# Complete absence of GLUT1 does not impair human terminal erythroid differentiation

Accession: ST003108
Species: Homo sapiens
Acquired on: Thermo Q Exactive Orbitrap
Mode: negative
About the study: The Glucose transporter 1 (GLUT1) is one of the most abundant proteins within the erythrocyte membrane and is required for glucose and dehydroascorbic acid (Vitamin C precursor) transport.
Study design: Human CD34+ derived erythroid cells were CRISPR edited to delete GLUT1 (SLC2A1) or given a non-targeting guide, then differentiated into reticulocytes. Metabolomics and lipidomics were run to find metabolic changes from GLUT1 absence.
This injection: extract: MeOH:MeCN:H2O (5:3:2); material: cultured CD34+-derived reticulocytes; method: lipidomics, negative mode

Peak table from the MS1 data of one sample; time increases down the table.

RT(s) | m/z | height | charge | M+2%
125 | 585.343 | 3.5e4 | - | -
125 | 281.173 | 3.4e4 | - | -
125 | 335.190 | 3.2e4 | - | -
125 | 235.170 | 3.0e4 | - | -
125 | 262.156 | 1.3e4 | - | -
125 | 690.179 | 1.3e4 | - | -
125 | 219.113 | 1.2e4 | - | -
125 | 969.191 | 9.5e3 | - | -
126 | 333.156 | 1.2e5 | - | -
126 | 365.233 | 1.1e5 | - | -
126 | 761.391 | 7.3e4 | 1 | -
126 | 690.215 | 7.0e4 | - | -
126 | 392.157 | 5.7e4 | - | -
126 | 375.166 | 3.5e4 | - | -
126 | 365.138 | 3.4e4 | - | -
126 | 812.492 | 2.3e4 | - | -
126 | 894.157 | 1.1e4 | - | -
126 | 269.176 | 9.7e3 | - | -
126 | 498.263 | 1.6e5 | 1 | -
126 | 567.297 | 1.1e5 | 1 | -
126 | 274.135 | 6.8e4 | - | -
126 | 940.575 | 5.6e4 | 1 | -
126 | 333.244 | 4.3e4 | - | -
126 | 540.295 | 2.2e4 | - | -
126 | 139.075 | 1.2e4 | - | -
126 | 570.322 | 1.2e4 | - | -
126 | 1176.179 | 1.1e4 | - | -
126 | 586.167 | 9.2e3 | - | -
127 | 694.358 | 3.9e4 | 1 | -
127 | 546.284 | 3.9e4 | - | -
127 | 549.322 | 2.7e4 | - | -
127 | 561.251 | 1.1e5 | 1 | -
127 | 312.085 | 3.5e4 | - | -
127 | 341.270 | 3.0e4 | - | -
128 | 343.170 | 2.5e4 | - | -
128 | 367.216 | 2.5e4 | - | -
128 | 906.570 | 1.6e4 | - | -
128 | 284.231 | 1.6e4 | - | -
128 | 178.858 | 1.0e4 | - | -
128 | 674.184 | 7.5e4 | 1 | -
128 | 219.875 | 5.1e4 | - | -
128 | 665.307 | 5.0e4 | - | -
128 | 523.351 | 3.6e4 | - | -
128 | 904.556 | 3.5e4 | - | -
128 | 691.218 | 3.2e4 | - | -
128 | 474.263 | 3.0e4 | - | -
128 | 451.206 | 3.0e4 | - | -
128 | 380.111 | 2.3e4 | - | -
128 | 219.977 | 2.3e4 | - | -
128 | 593.160 | 1.6e4 | - | -
128 | 195.855 | 1.6e4 | - | -
128 | 1158.169 | 1.4e4 | 1 | -
128 | 367.285 | 1.3e4 | - | -
128 | 163.839 | 1.3e4 | - | -
128 | 383.280 | 1.3e4 | - | -
128 | 142.050 | 1.2e4 | - | -
129 | 339.139 | 1.3e5 | 2 | -
129 | 209.948 | 1.2e5 | - | -
129 | 407.187 | 1.2e5 | 1 | -
129 | 410.162 | 1.1e5 | 1 | -
129 | 147.789 | 8.6e4 | - | -
129 | 183.011 | 5.4e4 | - | -
129 | 679.287 | 5.1e4 | 1 | -
129 | 380.258 | 3.4e4 | - | -
129 | 485.254 | 2.5e4 | - | -
129 | 170.832 | 2.2e4 | - | -
129 | 211.946 | 2.2e4 | - | -
129 | 425.110 | 2.0e4 | - | -
129 | 146.873 | 1.7e4 | - | -
129 | 206.093 | 1.1e4 | - | -
129 | 283.228 | 8.5e4 | - | -
129 | 455.338 | 6.6e4 | 1 | -
129 | 325.796 | 3.3e4 | - | -
129 | 363.254 | 2.9e4 | - | -
129 | 433.236 | 2.9e4 | - | -
129 | 197.906 | 2.5e4 | - | -
129 | 423.162 | 2.1e4 | - | -
129 | 221.081 | 1.9e4 | - | -
129 | 277.145 | 1.8e4 | - | -
129 | 908.586 | 1.4e4 | - | -
129 | 202.108 | 1.2e4 | - | -
129 | 139.050 | 1.1e4 | - | -
129 | 157.050 | 1.0e4 | - | -
129 | 608.357 | 7.3e4 | 1 | -
129 | 388.158 | 4.1e4 | - | -
129 | 905.559 | 1.6e4 | - | -
130 | 263.165 | 6.4e4 | - | -
130 | 339.182 | 4.3e4 | - | -
130 | 620.344 | 3.6e4 | - | -
130 | 237.113 | 2.3e4 | - | -
130 | 340.080 | 1.6e4 | - | -
130 | 352.123 | 1.1e4 | - | -
130 | 571.289 | 1.5e5 | 1 | -
130 | 557.350 | 6.8e4 | 1 | -
130 | 408.252 | 2.3e4 | - | -
130 | 225.926 | 1.8e4 | - | -
130 | 941.578 | 1.6e4 | - | -
130 | 172.829 | 1.2e4 | - | -
131 | 431.316 | 9.3e4 | 1 | -
131 | 249.186 | 6.7e4 | - | -
131 | 809.390 | 2.6e4 | - | -
131 | 593.027 | 2.6e4 | - | -
131 | 376.307 | 2.0e4 | - | -
131 | 368.148 | 1.4e4 | - | -
131 | 200.129 | 1.1e4 | - | -
131 | 619.349 | 1.1e4 | - | -
131 | 390.241 | 1.3e5 | 1 | -
131 | 510.320 | 8.6e4 | 1 | -
131 | 495.273 | 3.8e4 | - | -
131 | 211.919 | 1.3e4 | - | -
131 | 141.053 | 1.3e4 | - | -
131 | 239.165 | 9.8e3 | - | -
132 | 613.033 | 7.0e4 | - | -
132 | 566.310 | 6.8e4 | - | -
132 | 403.195 | 5.9e4 | - | -
132 | 557.289 | 4.6e4 | - | -
132 | 463.219 | 3.7e4 | - | -
132 | 757.491 | 2.2e4 | - | -
132 | 476.219 | 2.2e4 | - | -
132 | 198.076 | 1.1e4 | - | -
132 | 496.179 | 1.0e4 | - | -
132 | 460.245 | 1.1e5 | 1 | -
132 | 482.348 | 6.5e4 | - | -
132 | 615.296 | 5.5e4 | 1 | -
132 | 669.401 | 4.5e4 | - | -
132 | 265.181 | 3.9e4 | - | -
132 | 624.315 | 2.5e4 | - | -
132 | 312.255 | 1.6e4 | - | -
132 | 237.974 | 1.4e4 | - | -
133 | 303.233 | 6.4e4 | - | -
133 | 552.331 | 5.4e4 | - | -
133 | 220.146 | 3.3e4 | - | -
133 | 441.237 | 2.7e4 | - | -
133 | 494.182 | 2.3e4 | - | -
133 | 283.192 | 1.3e4 | - | -
133 | 515.681 | 4.1e4 | - | -
133 | 150.008 | 3.4e4 | - | -
133 | 941.457 | 3.0e4 | - | -
133 | 495.180 | 2.4e4 | - | -
133 | 404.198 | 1.5e4 | - | -
133 | 270.146 | 1.2e4 | - | -
133 | 237.950 | 1.2e4 | - | -
133 | 597.305 | 1.3e5 | 1 | -
133 | 450.359 | 1.1e5 | 1 | -
133 | 483.273 | 7.2e4 | 1 | -
133 | 166.039 | 4.0e4 | - | -
133 | 373.045 | 3.4e4 | - | -
133 | 167.037 | 2.7e4 | - | -
133 | 714.358 | 2.0e4 | - | -
133 | 257.139 | 1.4e4 | - | -
134 | 683.323 | 4.8e4 | 1 | -
134 | 323.259 | 2.0e4 | - | -
134 | 592.326 | 1.4e4 | - | -
134 | 523.287 | 1.3e4 | - | -
135 | 307.195 | 9.3e4 | - | -
135 | 291.197 | 5.6e4 | - | -
135 | 639.264 | 4.0e4 | - | -
135 | 699.321 | 3.2e4 | - | -
135 | 242.005 | 1.7e4 | - | -
135 | 251.129 | 1.5e4 | - | -
135 | 167.090 | 1.4e4 | - | -
135 | 409.236 | 6.9e4 | - | -
135 | 630.341 | 5.7e4 | - | -
135 | 582.280 | 4.6e4 | - | -
135 | 585.256 | 1.6e4 | - | -
135 | 314.078 | 1.4e4 | - | -
135 | 223.019 | 1.3e4 | - | -
135 | 147.055 | 1.3e4 | - | -
135 | 224.032 | 1.1e4 | - | -
136 | 559.304 | 1.1e5 | - | -
136 | 425.258 | 1.1e5 | - | -
136 | 421.203 | 9.1e4 | 1 | -
136 | 424.177 | 8.0e4 | 1 | -
136 | 136.057 | 6.0e4 | - | -
136 | 522.283 | 5.6e4 | - | -
136 | 429.285 | 5.2e4 | - | -
136 | 267.233 | 5.1e4 | - | -
136 | 285.244 | 3.7e4 | - | -
136 | 355.285 | 3.4e4 | - | -
136 | 183.011 | 2.9e4 | - | -
136 | 557.335 | 2.1e4 | - | -
136 | 437.327 | 2.1e4 | - | -
136 | 652.347 | 2.1e4 | - | -
136 | 449.328 | 2.0e4 | - | -
136 | 195.854 | 1.7e4 | - | -
136 | 313.275 | 1.6e4 | - | -
136 | 153.867 | 1.3e4 | - | -
136 | 1116.212 | 1.2e4 | - | -
136 | 504.309 | 1.2e5 | 1 | -
136 | 536.336 | 8.7e4 | 1 | 29
136 | 445.296 | 6.0e4 | - | -
136 | 606.341 | 5.8e4 | - | -
136 | 469.283 | 5.4e4 | - | -
136 | 513.310 | 3.4e4 | - | -
136 | 660.350 | 2.7e4 | - | -
136 | 511.294 | 2.5e4 | - | -
136 | 808.426 | 2.0e4 | - | -
136 | 620.320 | 1.8e4 | - | -
136 | 425.328 | 1.7e4 | - | -
136 | 1175.178 | 1.4e4 | - | -
